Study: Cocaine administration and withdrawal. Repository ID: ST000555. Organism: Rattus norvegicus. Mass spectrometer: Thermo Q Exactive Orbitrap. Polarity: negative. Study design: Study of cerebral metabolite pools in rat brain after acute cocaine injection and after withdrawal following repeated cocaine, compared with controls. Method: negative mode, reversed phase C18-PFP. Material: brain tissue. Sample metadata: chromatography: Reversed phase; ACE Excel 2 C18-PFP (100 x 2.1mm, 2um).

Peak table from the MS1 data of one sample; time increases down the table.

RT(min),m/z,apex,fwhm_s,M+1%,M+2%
0.53,356.1,6.1e3,2,-,-
0.53,380.0,1.5e4,2,41,-
0.53,339.0,8.6e3,2,-,-
0.53,291.1,6.9e3,2,15,-
0.54,340.1,2.0e4,2,-,-
0.54,404.2,5.7e3,3,-,-
0.55,205.0,2.8e4,2,11,-
0.55,298.0,2.2e4,3,-,-
0.55,304.0,2.1e4,2,25,9
0.55,191.0,1.1e4,2,22,-
0.55,290.1,9.8e3,2,-,-
0.55,167.0,7.3e3,2,-,-
0.55,241.1,6.8e3,2,-,-
0.55,419.0,6.1e3,2,-,-
0.55,430.1,5.3e3,3,-,-
0.56,289.1,2.8e4,5,-,-
0.56,579.0,2.0e4,2,26,11
0.57,405.0,5.6e3,2,-,-
0.58,115.0,3.1e4,3,-,-
0.58,282.1,3.1e4,7,-,-
0.58,560.0,2.8e4,2,-,-
0.58,372.1,1.7e4,2,-,-
0.58,602.6,1.3e4,2,-,-
0.58,231.2,1.0e4,3,-,-
0.58,139.0,7.3e3,2,-,-
0.58,346.1,5.9e3,2,-,-
0.59,177.0,3.6e4,2,-,-
0.59,99.0,3.3e4,2,-,-
0.59,387.0,2.6e4,3,31,-
0.59,317.0,1.9e4,2,-,-
0.59,229.0,1.5e4,2,-,-
0.59,89.0,1.5e4,3,-,-
0.59,319.1,1.5e4,2,-,-
0.59,103.0,1.4e4,3,-,-
0.59,601.1,1.3e4,1,-,-
0.59,461.0,1.3e4,2,-,-
0.59,327.0,1.2e4,2,-,-
0.59,153.0,1.2e4,3,-,-
0.59,209.1,8.7e3,3,-,-
0.59,155.0,6.8e3,3,-,-
0.59,569.7,2.8e4,2,26,25
0.59,552.7,1.4e4,2,-,-
0.59,424.8,1.1e4,2,-,-
0.59,671.8,1.1e4,2,-,-
0.59,276.1,7.2e3,3,-,-
0.59,586.7,6.3e3,2,-,-
0.60,757.8,3.5e4,2,-,-
0.60,175.1,3.3e4,3,-,-
0.60,715.8,3.2e4,1,-,-
0.60,714.8,3.1e4,1,-,-
0.60,312.0,3.1e4,2,34,-
0.60,550.0,3.0e4,4,-,-
0.60,113.0,3.0e4,2,-,-
0.60,813.7,2.7e4,5,-,-
0.60,593.1,2.4e4,3,43,-
0.60,647.9,2.4e4,2,-,-
0.60,812.8,2.2e4,2,-,-
0.60,770.7,1.5e4,2,-,-
0.60,954.8,1.3e4,3,-,-
0.60,910.9,1.3e4,1,-,-
0.60,876.9,1.1e4,3,-,-
0.60,637.8,1.0e4,2,-,-
0.60,986.7,8.2e3,3,-,-
0.60,833.7,5.5e3,3,-,-
0.60,578.3,5.3e3,3,-,-
0.60,162.0,5.3e3,4,-,-
0.61,898.8,3.8e4,2,-,-
0.61,842.9,3.5e4,2,-,-
0.61,702.8,3.1e4,2,-,-
0.61,476.9,2.6e4,2,-,-
0.61,982.9,2.2e4,4,-,-
0.61,623.8,2.1e4,2,-,-
0.61,898.0,2.0e4,2,-,-
0.61,862.7,1.8e4,2,-,-
0.61,941.9,1.6e4,2,-,-
0.61,844.9,1.4e4,2,-,-
0.61,929.8,1.4e4,7,-,-
0.61,754.8,1.3e4,3,-,-
0.61,997.8,1.3e4,3,-,-
0.61,233.1,1.2e4,2,-,-
0.61,852.8,1.2e4,2,-,-
0.61,538.9,1.0e4,3,-,-
0.61,869.9,8.4e3,3,74,-
0.61,490.9,8.3e3,2,-,-
0.61,750.8,3.7e4,2,-,-
0.61,646.9,3.5e4,1,-,-
0.61,983.8,3.2e4,2,-,-
0.61,799.9,2.9e4,2,-,-
0.61,228.1,2.9e4,6,-,-
0.61,977.0,2.8e4,1,-,-
0.61,980.7,2.8e4,3,-,-
0.61,582.0,2.8e4,2,-,-
0.61,765.0,2.7e4,1,-,-
0.61,515.9,2.7e4,2,-,-
0.61,241.1,2.7e4,3,-,-
0.61,193.1,2.6e4,2,-,-
0.61,971.0,2.5e4,2,-,-
0.61,839.9,2.5e4,2,-,-
0.61,666.9,2.4e4,5,-,-
0.61,928.1,2.2e4,3,-,-
0.61,938.0,1.9e4,1,-,-
0.61,614.0,1.9e4,5,-,-
0.61,426.3,1.9e4,4,-,-
0.61,257.3,1.9e4,3,-,-
0.61,303.2,1.6e4,2,-,-
0.61,942.9,1.5e4,1,-,-
0.61,798.9,1.5e4,2,-,-
0.61,295.0,1.4e4,3,-,-
0.61,483.2,1.3e4,2,-,-
0.61,173.1,1.2e4,3,-,-
0.61,127.0,1.1e4,2,-,-
0.61,111.1,1.1e4,2,-,-
0.61,364.4,1.1e4,2,-,-
0.61,889.0,1.1e4,2,-,-
0.61,811.7,1.1e4,2,-,-
0.61,191.0,9.4e3,3,-,-
0.61,475.1,7.9e3,3,-,-
0.61,882.0,7.6e3,3,-,-
0.62,885.9,3.2e4,2,50,-
0.62,176.0,3.2e4,1,-,-
0.62,478.0,2.8e4,2,-,-
0.62,484.0,2.7e4,5,-,-
0.62,689.0,2.5e4,3,37,-
0.62,849.9,2.5e4,2,-,-
0.62,160.1,2.5e4,2,-,-
0.62,618.8,2.4e4,5,-,-
0.62,462.0,7.3e3,2,-,-
0.62,448.0,2.9e4,5,-,-
0.62,204.1,1.3e4,2,-,-
0.62,192.2,8.0e3,2,-,-
0.63,293.1,2.5e4,4,-,-
0.63,328.0,2.4e4,3,-,-
0.63,182.0,1.8e4,2,-,-
0.63,449.0,1.8e4,5,-,-
0.63,294.1,1.4e4,2,-,-
0.64,271.0,3.0e4,3,-,-
0.64,628.1,2.9e4,3,49,-
0.64,752.0,2.6e4,3,-,-
0.64,456.8,2.5e4,4,-,-
0.64,272.1,2.4e4,2,-,-
0.64,493.0,2.4e4,4,-,-
0.64,729.1,2.1e4,3,-,-
0.64,247.0,2.1e4,6,-,-
0.64,594.9,2.0e4,3,-,-
0.64,339.1,1.9e4,6,-,-
0.64,296.0,1.7e4,3,-,-
0.65,949.8,3.5e4,2,56,-
0.65,391.8,3.5e4,2,-,-
0.65,814.8,3.2e4,1,-,-
0.65,266.2,3.2e4,3,-,-
0.65,407.1,3.1e4,4,-,-
0.65,126.0,3.1e4,2,-,-
0.65,313.0,3.0e4,2,-,-
0.65,936.7,3.0e4,5,-,-
0.65,722.0,2.9e4,2,68,-
0.65,777.0,2.8e4,3,63,-
0.65,429.0,2.8e4,2,-,-
0.65,837.7,2.8e4,3,-,-
0.65,954.0,2.7e4,4,-,-
0.65,797.2,2.7e4,3,-,-
0.65,519.9,2.6e4,3,-,-
0.65,530.0,2.5e4,3,-,-
0.65,993.8,2.5e4,3,-,-
0.65,572.8,2.5e4,3,-,-
0.65,637.8,2.4e4,3,59,-
0.65,413.0,2.4e4,4,-,-
0.65,588.9,2.4e4,4,-,-
0.65,601.0,2.3e4,3,-,-
0.65,789.1,2.3e4,5,-,-
0.65,573.9,2.3e4,4,-,-
0.65,635.9,2.3e4,4,-,-
0.65,595.9,2.2e4,4,-,-
0.65,429.9,2.2e4,4,-,-
0.65,913.8,2.2e4,5,-,-
0.65,377.1,2.2e4,4,-,-
0.65,900.1,2.2e4,4,-,-
0.65,910.4,2.1e4,3,-,-
0.65,665.7,2.1e4,3,-,-
0.65,862.0,2.1e4,2,-,-
0.65,467.8,2.1e4,3,-,-
0.65,400.2,2.0e4,4,-,-
0.65,501.9,2.0e4,3,-,-
0.65,761.0,1.9e4,4,-,-
0.65,608.0,1.9e4,3,-,-
0.65,433.9,1.9e4,3,-,-
0.65,695.0,1.9e4,5,-,-
0.65,644.9,1.9e4,3,-,-
0.65,698.4,1.9e4,3,-,-
0.65,663.9,1.9e4,4,-,-
0.65,516.9,1.8e4,6,-,-
0.65,619.9,1.8e4,3,-,-
0.65,828.9,1.8e4,3,-,-
0.65,807.2,1.8e4,5,-,-
0.65,859.5,1.8e4,5,-,-
0.65,681.8,1.8e4,4,-,-
0.65,535.0,1.7e4,3,-,-
0.65,492.7,1.7e4,5,-,-
0.65,489.0,1.7e4,3,-,-
0.65,543.9,1.7e4,7,-,-
0.65,978.0,1.7e4,4,-,-
0.65,774.6,1.7e4,3,-,-
0.65,748.7,1.6e4,2,-,-
0.65,930.9,1.6e4,5,-,-
0.65,207.1,1.5e4,5,-,-
0.65,199.1,1.5e4,4,-,-
0.65,465.0,1.5e4,4,-,-
0.65,408.9,1.5e4,3,-,-
0.65,537.1,1.4e4,7,-,-
0.65,563.6,1.4e4,2,-,-
0.65,773.7,1.1e4,4,-,-
0.65,536.0,1.1e4,4,-,-
0.65,393.1,3.2e4,3,-,-
0.65,310.1,3.2e4,3,-,-
0.65,973.9,3.1e4,3,-,-
0.65,762.0,3.0e4,2,-,-
0.65,968.7,2.9e4,3,-,-
0.65,942.9,2.8e4,2,56,-
0.65,369.0,2.8e4,5,-,-
0.65,457.9,2.7e4,2,-,-
0.65,494.8,2.7e4,3,-,-
0.65,588.1,2.7e4,4,-,-
0.65,832.0,2.7e4,4,-,-
0.65,533.0,2.7e4,3,-,-
0.65,413.9,2.6e4,4,-,-
0.65,450.9,2.6e4,3,-,-
0.65,985.2,2.5e4,2,-,-
0.65,525.9,2.5e4,4,-,-
0.65,754.1,2.5e4,2,-,-
0.65,826.9,2.4e4,3,-,-
0.65,566.9,2.3e4,3,-,-
0.65,592.1,2.3e4,3,-,-
0.65,987.4,2.3e4,2,-,-
0.65,641.9,2.2e4,3,-,-
0.65,504.9,2.1e4,4,-,-
0.65,458.9,2.1e4,4,-,-
0.65,529.0,2.1e4,4,-,-
0.65,679.0,2.1e4,4,-,-
0.65,526.8,2.1e4,4,-,-
0.65,163.1,2.1e4,5,-,-
0.65,853.7,2.0e4,5,-,-
0.65,493.8,2.0e4,3,-,-
0.65,939.9,2.0e4,3,-,-
0.65,918.4,2.0e4,5,-,-
0.65,767.8,1.9e4,4,-,-
0.65,576.9,1.9e4,4,-,-
0.65,976.0,1.9e4,3,-,-
0.65,880.0,1.9e4,3,-,-
0.65,921.0,1.9e4,6,81,-
0.65,864.9,1.9e4,3,-,-
0.65,654.0,1.8e4,5,-,-
0.65,559.0,1.8e4,4,-,-
0.65,416.0,1.8e4,3,-,-
0.65,644.0,1.8e4,3,-,-
0.65,641.0,1.8e4,3,-,-
0.65,896.1,1.8e4,4,-,-
0.65,816.7,1.8e4,3,-,-
0.65,455.9,1.8e4,6,-,-
0.65,738.9,1.8e4,2,-,-
0.65,424.0,1.8e4,5,-,-
0.65,834.5,1.7e4,3,-,-
0.65,780.3,1.7e4,4,-,-
0.65,581.0,1.6e4,5,-,-
0.65,499.7,1.6e4,2,-,-
0.65,679.9,1.6e4,2,-,-
0.65,289.9,1.6e4,3,-,-
0.65,648.8,1.5e4,4,-,-
0.65,438.1,1.5e4,3,-,-
0.65,737.9,1.5e4,4,-,-
0.65,857.6,1.4e4,5,-,-
0.65,796.2,1.4e4,6,-,-
0.65,633.9,1.3e4,6,-,-
0.65,708.7,1.2e4,3,-,-
0.66,351.9,3.7e4,3,-,-
0.66,431.9,3.0e4,3,-,-
0.66,756.1,2.9e4,4,-,-
0.66,439.0,2.9e4,3,-,-
0.66,422.8,2.9e4,4,-,-
0.66,440.0,2.7e4,4,-,-
0.66,250.1,2.6e4,3,-,-
0.66,657.9,2.6e4,5,-,-
0.66,846.0,2.5e4,6,-,-
0.66,805.0,2.5e4,4,69,-
0.66,768.7,2.5e4,3,-,-
0.66,958.0,2.5e4,3,-,-
0.66,996.7,2.4e4,4,-,-
0.66,370.1,2.3e4,4,-,-
0.66,747.4,2.1e4,3,-,-
0.66,498.0,2.1e4,4,-,-
0.66,926.9,2.1e4,3,-,-
0.66,818.8,2.1e4,4,-,-
0.66,896.9,2.1e4,3,-,-
0.66,915.8,2.0e4,3,-,-
0.66,630.0,1.9e4,3,-,-
0.66,695.7,1.9e4,3,-,-
0.66,610.8,1.9e4,4,-,-
0.66,888.1,1.9e4,4,-,-
0.66,575.6,1.9e4,4,-,-
0.66,945.5,1.8e4,4,-,-
0.66,255.2,1.8e4,6,-,-
0.66,445.9,1.8e4,2,-,-
0.66,583.0,1.8e4,4,-,-
0.66,226.1,1.8e4,4,-,-
0.66,831.0,1.8e4,4,-,-
0.66,275.1,1.7e4,5,-,-
0.66,482.9,1.7e4,3,-,-
0.66,467.1,1.7e4,2,-,-
0.66,517.8,1.6e4,4,-,-
0.66,571.9,1.6e4,3,-,-
0.66,742.5,1.6e4,3,-,-
0.66,630.9,1.6e4,4,-,-
0.66,947.1,1.6e4,3,-,-
0.66,580.0,1.6e4,5,-,-
0.66,620.9,1.5e4,3,-,-
0.66,278.2,1.5e4,3,-,-
0.66,908.7,1.5e4,5,-,-
0.66,820.8,1.5e4,3,-,-
0.66,825.7,1.5e4,3,-,-
0.66,508.1,1.5e4,4,-,-
0.66,528.0,1.4e4,5,-,-
0.66,660.3,1.4e4,5,-,-
0.66,512.0,1.3e4,6,-,-
0.66,733.7,1.3e4,3,-,-
0.66,598.0,1.2e4,3,-,-
0.66,521.9,1.2e4,4,-,-
0.66,423.3,1.2e4,7,-,-
0.66,725.8,1.2e4,5,-,-
0.66,603.0,1.2e4,5,-,-
0.66,734.3,1.1e4,5,-,-
0.67,130.0,3.6e4,2,-,-
0.67,765.9,3.5e4,2,33,-
0.67,364.2,3.4e4,3,-,-
0.67,406.0,3.2e4,3,-,-
0.67,246.1,3.0e4,4,-,-
0.67,959.8,2.9e4,3,48,-
0.67,116.2,2.9e4,2,-,-
0.67,955.7,2.8e4,2,-,-
0.67,486.8,2.8e4,2,-,-
0.67,803.3,2.6e4,3,-,-
0.67,488.0,2.6e4,3,-,-
0.67,660.8,2.5e4,3,-,-
0.67,617.3,2.5e4,2,-,-
0.67,269.0,2.3e4,4,-,-
0.67,203.0,2.2e4,4,-,-
0.67,262.3,2.1e4,2,-,-
0.67,614.7,2.1e4,4,-,-
0.67,578.0,2.1e4,3,-,-
0.67,786.9,2.1e4,5,-,-
0.67,771.9,2.0e4,4,-,-
0.67,662.9,1.9e4,3,-,-
0.67,740.8,1.9e4,5,-,-
0.67,995.1,1.9e4,3,-,-
0.67,735.0,1.9e4,4,-,-
0.67,549.0,1.9e4,4,-,-
0.67,217.1,1.8e4,4,-,-
0.67,500.7,1.6e4,2,-,-
0.67,677.1,1.5e4,3,-,-
0.67,727.1,1.5e4,4,-,-
0.67,213.0,1.5e4,5,-,-
0.67,864.0,1.4e4,5,-,-
0.67,555.9,1.4e4,5,-,-
0.67,732.4,1.4e4,5,-,-
0.67,808.0,1.3e4,5,-,-
0.67,222.1,3.7e4,4,-,-
0.67,891.3,3.5e4,3,-,-
0.67,343.1,2.9e4,5,-,-
0.67,371.0,2.9e4,4,-,-
0.67,782.9,2.5e4,3,-,-
0.67,434.8,2.5e4,3,-,-
0.67,739.9,2.4e4,5,-,-
0.67,231.1,2.3e4,4,-,-
0.67,219.0,2.3e4,5,-,-
0.67,651.0,2.3e4,4,-,-
0.67,433.0,2.3e4,4,-,-
0.67,223.1,2.2e4,4,-,-
0.67,159.0,2.0e4,4,-,-
0.67,950.6,1.9e4,3,-,-
0.67,148.3,1.9e4,2,-,-
0.67,151.1,1.9e4,2,-,-
0.67,418.9,1.8e4,4,-,-
0.67,448.6,1.8e4,3,-,-
0.67,731.8,1.8e4,5,-,-
0.67,277.0,1.6e4,2,-,-
0.67,868.0,1.5e4,2,-,-
0.67,839.2,1.5e4,2,-,-
0.67,613.1,1.4e4,8,-,-
0.67,536.8,1.3e4,4,-,-
0.67,235.1,1.2e4,6,-,-
0.68,103.1,2.7e4,2,-,-
0.68,450.0,2.6e4,4,-,-
0.68,302.3,2.6e4,3,-,-
0.68,336.9,2.6e4,5,-,-
0.68,415.0,2.5e4,5,-,-
0.68,340.0,2.5e4,3,-,-
0.68,410.0,2.4e4,3,-,-
0.68,744.2,2.0e4,4,-,-
0.68,543.0,1.7e4,5,-,-
0.68,919.5,1.5e4,2,-,-
0.68,893.0,1.5e4,3,-,-
0.68,177.1,1.3e4,2,-,-
0.69,273.1,3.0e4,5,-,-
